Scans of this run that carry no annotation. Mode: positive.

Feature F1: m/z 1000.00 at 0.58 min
53.0026, 47
55.9347, 15
56.9426, 24
70.0653, 21
72.9373, 76
77.9988, 20
84.0808, 72
87.0040, 40
90.9477, 71
98.9842, 73
108.9582, 20
113.9637, 100
131.9741, 18
149.0232, 15

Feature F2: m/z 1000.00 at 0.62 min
53.0026, 45
55.9347, 15
56.9425, 25
70.0652, 21
72.9372, 72
77.9987, 19
84.0808, 79
87.0040, 41
90.9477, 59
98.9841, 69
108.9582, 16
113.9636, 100
131.9740, 17
149.0231, 14

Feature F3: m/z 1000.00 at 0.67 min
53.0026, 50
55.9347, 14
56.9425, 23
70.0652, 25
72.9372, 70
77.9987, 19
84.0808, 81
87.0040, 37
90.9477, 71
98.9842, 79
108.9582, 17
113.9637, 100
131.9741, 17
149.0232, 19

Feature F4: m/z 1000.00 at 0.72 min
53.0026, 67
55.9347, 16
56.9425, 27
70.0653, 28
72.9372, 79
77.9987, 19
84.0808, 91
87.0040, 42
90.9477, 72
98.9842, 94
99.9479, 17
108.9581, 17
113.9636, 100
149.0232, 21

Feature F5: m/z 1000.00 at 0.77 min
53.0026, 29
55.9347, 12
56.9426, 19
56.9651, 12
70.0653, 22
72.9373, 64
77.9988, 23
84.0808, 55
87.0041, 41
90.9477, 59
98.9842, 50
108.9582, 16
113.9637, 100
131.9741, 17

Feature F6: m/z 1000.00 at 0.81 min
53.0026, 64
55.9347, 14
56.9425, 26
70.0652, 28
72.9373, 75
77.9987, 19
84.0808, 91
87.0040, 33
90.9477, 65
98.9842, 99
99.9479, 14
108.9582, 17
113.9637, 100
149.0232, 19

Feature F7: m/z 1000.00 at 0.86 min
53.0026, 66
55.9347, 15
56.9425, 27
67.0544, 16
70.0652, 37
72.9372, 72
77.9987, 17
84.0808, 92
87.0040, 38
90.9477, 69
98.9842, 100
108.9582, 16
113.9637, 99
149.0231, 20

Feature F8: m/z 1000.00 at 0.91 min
53.0026, 28
56.9425, 17
56.9651, 14
70.0653, 18
72.9372, 58
77.9988, 22
84.0808, 56
87.0040, 37
88.0756, 14
90.9477, 56
98.9842, 54
108.9582, 16
113.9636, 100
131.9741, 16

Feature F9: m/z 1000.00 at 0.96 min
53.0025, 8
58.9981, 9
60.0217, 15
62.0240, 35
68.9823, 16
71.0292, 100
72.0279, 14
72.9371, 8
82.0138, 36
84.0807, 12
86.9927, 31
98.9841, 11
100.0243, 23
113.9635, 10

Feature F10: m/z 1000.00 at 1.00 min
51.0166, 7
58.9981, 10
60.0218, 17
62.0240, 33
68.9823, 25
71.0292, 100
72.0279, 13
82.0138, 44
86.9927, 42
100.0244, 26
105.0032, 10
110.0086, 5
128.0191, 8
218.9834, 5

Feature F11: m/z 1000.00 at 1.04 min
51.0166, 6
58.9982, 9
60.0218, 15
62.0241, 33
63.0228, 4
68.9824, 25
71.0293, 100
72.0280, 13
82.0139, 44
86.9928, 41
100.0244, 24
105.0033, 8
128.0191, 7
218.9836, 6

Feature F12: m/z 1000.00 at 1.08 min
51.0166, 6
58.9981, 8
60.0218, 17
62.0241, 30
68.9824, 25
71.0293, 100
72.0280, 13
82.0139, 45
86.9928, 45
100.0244, 26
105.0032, 11
110.0087, 7
128.0192, 10
218.9835, 8

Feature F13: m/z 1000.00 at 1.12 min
60.0218, 15
62.0241, 30
68.9824, 23
71.0293, 100
72.0280, 14
80.9480, 58
82.0139, 45
82.9450, 17
86.9928, 49
90.9767, 12
100.0245, 31
105.0034, 14
108.0444, 10
128.0193, 13

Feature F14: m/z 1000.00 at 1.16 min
53.0026, 24
53.0390, 23
62.0241, 14
68.0497, 25
71.0293, 46
80.0495, 22
80.9480, 100
82.0138, 17
82.9450, 31
84.0808, 22
86.9928, 17
96.0445, 26
108.0445, 47
110.0601, 33

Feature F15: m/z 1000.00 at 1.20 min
53.0026, 25
53.0390, 22
67.0419, 30
68.0497, 23
70.0653, 24
71.0293, 16
80.0495, 32
80.9479, 41
82.0652, 24
84.0808, 25
96.0445, 45
108.0444, 46
110.0601, 100
164.0930, 20

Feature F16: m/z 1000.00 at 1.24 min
53.0026, 34
53.0390, 31
67.0419, 33
68.0497, 25
70.0653, 40
80.0495, 36
82.0652, 25
84.0808, 35
96.0444, 40
98.9842, 25
108.0444, 53
110.0601, 100
124.0756, 18
164.0931, 41

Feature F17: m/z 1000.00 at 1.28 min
53.0026, 44
53.0390, 37
67.0419, 33
68.0497, 31
70.0653, 64
80.0495, 45
82.0652, 25
84.0809, 55
86.0601, 29
96.0444, 44
98.9842, 44
108.0444, 70
110.0601, 100
164.0930, 47

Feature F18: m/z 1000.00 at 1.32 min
53.0026, 54
53.0390, 47
67.0419, 30
68.0497, 35
70.0653, 82
80.0495, 48
84.0809, 68
86.0601, 30
96.0445, 56
98.9842, 60
108.0445, 100
110.0601, 95
113.9637, 40
164.0931, 44

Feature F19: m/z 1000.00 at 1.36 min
53.0026, 60
53.0390, 45
70.0654, 100
72.9373, 40
80.0495, 43
84.0809, 90
87.0041, 35
90.9477, 36
96.0445, 46
98.9843, 86
108.0445, 90
110.0601, 69
113.9638, 79
147.0916, 32

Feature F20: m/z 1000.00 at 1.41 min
53.0026, 55
53.0390, 26
70.0654, 74
72.0446, 23
72.9373, 46
80.0495, 24
84.0809, 77
87.0041, 34
90.9478, 50
96.0444, 26
98.9843, 100
108.0444, 51
110.0601, 35
113.9638, 86

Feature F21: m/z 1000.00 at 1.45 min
53.0027, 49
53.0391, 21
56.9427, 19
67.0546, 19
70.0655, 56
72.9374, 53
84.0810, 69
87.0043, 23
90.9479, 47
98.9845, 100
108.0446, 32
110.0603, 19
113.9640, 74
149.0236, 21

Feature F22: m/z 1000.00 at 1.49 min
53.0027, 48
55.0547, 17
56.9426, 26
67.0545, 21
70.0654, 60
72.0446, 19
72.9373, 54
84.0809, 69
90.9478, 48
98.9843, 100
108.0445, 23
110.0601, 21
113.9638, 57
149.0234, 20

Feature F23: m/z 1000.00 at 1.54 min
53.0027, 58
55.0547, 19
55.9348, 19
56.9426, 30
57.0703, 16
67.0545, 25
70.0654, 49
72.0446, 16
72.9374, 43
84.0809, 50
90.9478, 36
98.9843, 100
113.9638, 27
149.0235, 22

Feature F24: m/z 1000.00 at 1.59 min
53.0027, 79
53.0390, 15
55.0546, 22
56.9426, 31
57.0702, 15
67.0545, 22
70.0654, 49
72.9373, 35
84.0809, 42
90.9478, 30
98.9843, 100
110.0601, 24
149.0233, 16
164.0931, 23

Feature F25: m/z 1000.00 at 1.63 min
53.0026, 44
55.0546, 15
56.9425, 14
67.0418, 15
70.0653, 54
72.9372, 20
80.0494, 17
84.0808, 32
86.0600, 25
90.9477, 15
98.9842, 43
110.0600, 38
121.0507, 18
164.0930, 100

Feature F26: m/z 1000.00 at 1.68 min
53.0026, 42
55.0546, 16
67.0418, 14
70.0653, 66
72.9372, 26
80.0494, 18
84.0808, 38
86.0600, 74
90.9476, 19
98.9842, 54
110.0601, 44
113.9636, 20
121.0508, 19
164.0930, 100

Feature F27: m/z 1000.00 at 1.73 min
53.0026, 53
70.0653, 64
72.9373, 45
84.0808, 71
86.0601, 64
90.9477, 28
98.9842, 69
110.0600, 32
113.0293, 34
113.9637, 48
130.0651, 57
132.0806, 31
160.0755, 27
164.0930, 100

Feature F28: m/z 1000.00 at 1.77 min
53.0026, 53
70.0653, 58
72.9373, 41
84.0809, 71
86.0601, 35
90.9477, 33
98.9843, 70
113.0294, 72
113.9637, 54
130.0652, 100
132.0807, 55
160.0757, 51
164.0930, 33
181.0972, 65

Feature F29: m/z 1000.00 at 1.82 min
53.0026, 69
70.0654, 92
72.9373, 58
84.0809, 100
86.0601, 33
87.0041, 27
90.9478, 45
98.9843, 98
113.0295, 72
113.9638, 70
130.0652, 97
132.0808, 52
160.0758, 48
181.0973, 94

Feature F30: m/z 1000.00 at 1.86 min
53.0027, 61
55.0547, 18
67.0545, 16
70.0654, 100
72.0446, 21
72.9373, 44
84.0809, 81
87.0041, 21
90.9478, 39
98.9844, 88
113.0294, 24
113.9638, 58
130.0652, 33
181.0973, 59

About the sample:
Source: Actinokineospora sp. EG49
Mass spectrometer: Q Exactive
Strain: EG49
Method: Q Exactive
Title: Actinokineospora EG49 elicitation
